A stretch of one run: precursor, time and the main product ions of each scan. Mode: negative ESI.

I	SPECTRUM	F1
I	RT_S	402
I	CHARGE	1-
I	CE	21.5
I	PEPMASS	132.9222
100.932  9.4,
115.919  100.0,
116.919  3.8,
132.922  19.3

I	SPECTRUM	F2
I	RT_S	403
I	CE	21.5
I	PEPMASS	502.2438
68.994  11.5,
112.984  100.0,
113.988  8.6,
163.032  4.5,
484.357  3.2

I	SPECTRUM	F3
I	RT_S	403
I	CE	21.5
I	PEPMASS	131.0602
71.035  7.0,
71.039  2.9,
85.064  5.7,
87.044  12.9,
98.938  2.5,
99.924  16.1,
113.925  51.1,
131.060  100.0

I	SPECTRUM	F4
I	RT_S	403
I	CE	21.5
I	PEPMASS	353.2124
50.933  2.0,
70.983  9.1,
70.987  3.9,
101.011  2.2,
110.887  1.8,
114.925  1.9,
114.932  13.2,
264.912  2.2,
353.212  100.0

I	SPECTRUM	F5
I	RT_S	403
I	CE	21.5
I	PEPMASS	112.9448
68.994  100.0

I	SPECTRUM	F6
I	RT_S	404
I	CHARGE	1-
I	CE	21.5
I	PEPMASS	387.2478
147.055  4.7,
162.024  3.5,
163.033  32.7,
325.265  1.0,
359.253  20.3,
387.248  100.0

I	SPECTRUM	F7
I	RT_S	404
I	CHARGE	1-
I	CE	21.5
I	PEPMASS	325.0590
100.873  0.7,
118.109  0.6,
150.938  0.7,
162.025  27.3,
163.033  14.1,
175.865  1.2,
181.813  0.7,
263.928  0.7,
279.234  1.2,
307.222  1.3,
325.059  100.0

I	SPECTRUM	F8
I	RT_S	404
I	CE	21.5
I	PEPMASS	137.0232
93.033  100.0,
137.023  86.0

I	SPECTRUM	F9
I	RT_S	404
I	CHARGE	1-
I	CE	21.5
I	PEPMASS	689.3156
70.911  2.9,
70.915  8.2,
100.932  17.9,
112.984  2.1,
115.919  39.2,
158.975  100.0,
163.033  7.4,
438.192  2.5

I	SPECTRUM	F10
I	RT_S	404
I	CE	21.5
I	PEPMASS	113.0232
68.994  100.0

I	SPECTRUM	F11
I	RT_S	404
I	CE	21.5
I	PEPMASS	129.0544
84.937  26.6,
85.028  92.8,
97.930  29.5,
99.924  100.0,
101.023  26.4,
129.054  40.5

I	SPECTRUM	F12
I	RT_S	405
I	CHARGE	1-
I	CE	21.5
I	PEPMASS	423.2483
53.980  1.4,
54.069  1.5,
105.935  1.5,
108.880  1.7,
163.033  5.0,
189.007  1.7,
201.060  1.7,
241.044  3.2,
387.248  10.4,
423.248  100.0

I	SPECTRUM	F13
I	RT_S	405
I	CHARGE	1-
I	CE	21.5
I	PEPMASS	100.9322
70.922  1.5,
100.932  100.0

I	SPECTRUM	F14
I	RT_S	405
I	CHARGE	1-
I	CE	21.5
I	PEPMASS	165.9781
57.974  0.6,
134.006  1.0,
165.978  100.0

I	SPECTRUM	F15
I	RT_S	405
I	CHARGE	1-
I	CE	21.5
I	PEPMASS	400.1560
69.007  9.8,
99.924  62.5,
100.932  15.8,
115.919  37.6,
116.927  3.8,
144.922  46.8,
355.158  100.0

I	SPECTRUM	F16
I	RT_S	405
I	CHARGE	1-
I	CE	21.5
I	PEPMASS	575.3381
70.879  5.7,
153.091  17.2,
163.032  23.3,
375.233  95.9,
485.342  9.6,
511.321  5.3,
529.332  100.0

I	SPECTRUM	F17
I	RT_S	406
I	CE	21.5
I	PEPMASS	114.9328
68.994  12.4,
71.049  1.6,
97.930  11.3,
99.924  77.1,
114.933  100.0

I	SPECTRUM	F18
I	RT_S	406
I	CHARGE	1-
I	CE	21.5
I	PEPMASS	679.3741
70.033  1.0,
115.919  2.2,
116.927  1.1,
158.975  3.9,
163.033  2.5,
387.470  1.1,
398.108  1.4,
479.194  2.0,
679.373  100.0

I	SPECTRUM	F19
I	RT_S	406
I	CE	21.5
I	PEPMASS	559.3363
163.033  100.0,
559.342  4.1

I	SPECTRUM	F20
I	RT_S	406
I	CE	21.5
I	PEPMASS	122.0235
53.011  4.0,
56.930  4.1,
71.989  4.7,
93.977  4.0,
94.028  27.6,
105.138  4.5,
122.024  100.0

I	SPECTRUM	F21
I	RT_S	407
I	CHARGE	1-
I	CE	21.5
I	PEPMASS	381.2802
163.033  2.4,
339.074  3.8,
363.073  0.5,
381.280  100.0

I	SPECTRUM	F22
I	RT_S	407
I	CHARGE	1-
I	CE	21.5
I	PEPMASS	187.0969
59.012  1.7,
61.901  1.1,
83.894  1.6,
98.938  1.5,
99.924  2.0,
113.925  2.5,
125.059  1.3,
125.096  41.4,
141.128  1.3,
142.897  10.3,
143.071  1.9,
143.898  13.8,
158.892  15.6,
159.893  21.2,
187.097  100.0

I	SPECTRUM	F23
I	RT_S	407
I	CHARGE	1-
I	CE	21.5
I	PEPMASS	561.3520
163.033  100.0,
561.353  6.9

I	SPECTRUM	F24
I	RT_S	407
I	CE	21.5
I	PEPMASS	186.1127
75.907  2.1,
115.919  2.7,
125.096  59.2,
127.888  3.7,
142.094  5.2,
142.897  13.0,
158.892  16.3,
186.113  100.0

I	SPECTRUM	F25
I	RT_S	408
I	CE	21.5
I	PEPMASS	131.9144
99.924  3.8,
100.932  5.3,
115.919  100.0

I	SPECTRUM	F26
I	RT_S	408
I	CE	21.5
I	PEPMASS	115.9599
70.246  10.0,
99.924  100.0

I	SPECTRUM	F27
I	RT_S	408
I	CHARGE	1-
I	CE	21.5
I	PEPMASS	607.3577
71.001  12.5,
71.005  25.7,
158.974  21.4,
163.033  100.0,
229.926  7.4,
325.337  6.6,
444.236  7.8,
561.351  27.2,
603.088  8.9

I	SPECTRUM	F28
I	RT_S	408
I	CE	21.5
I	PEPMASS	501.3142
68.994  1.6,
69.995  1.7,
112.984  15.4,
163.033  1.6,
483.348  0.7,
501.314  100.0

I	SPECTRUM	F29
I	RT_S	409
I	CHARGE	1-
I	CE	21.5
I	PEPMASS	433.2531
52.977  2.2,
70.018  21.2,
77.086  2.6,
158.814  2.2,
163.033  7.8,
243.113  2.6,
267.058  2.2,
359.253  4.0,
387.197  3.3,
387.248  100.0,
401.124  63.2,
421.509  2.4

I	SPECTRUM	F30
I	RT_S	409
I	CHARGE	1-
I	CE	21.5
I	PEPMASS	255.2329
255.103  0.5,
255.160  0.6,
255.190  0.7,
255.233  100.0

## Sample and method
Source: Solanum lycopersicum
Acquired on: Thermo Q Exactive Plus Orbitrap
Study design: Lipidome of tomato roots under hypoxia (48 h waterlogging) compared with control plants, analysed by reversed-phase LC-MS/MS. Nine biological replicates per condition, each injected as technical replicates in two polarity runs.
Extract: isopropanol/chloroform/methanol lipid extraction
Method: C30 reversed phase, negative mode
Strain: Moneymaker
Material: roots
Treatment: control (no waterlogging)
Title: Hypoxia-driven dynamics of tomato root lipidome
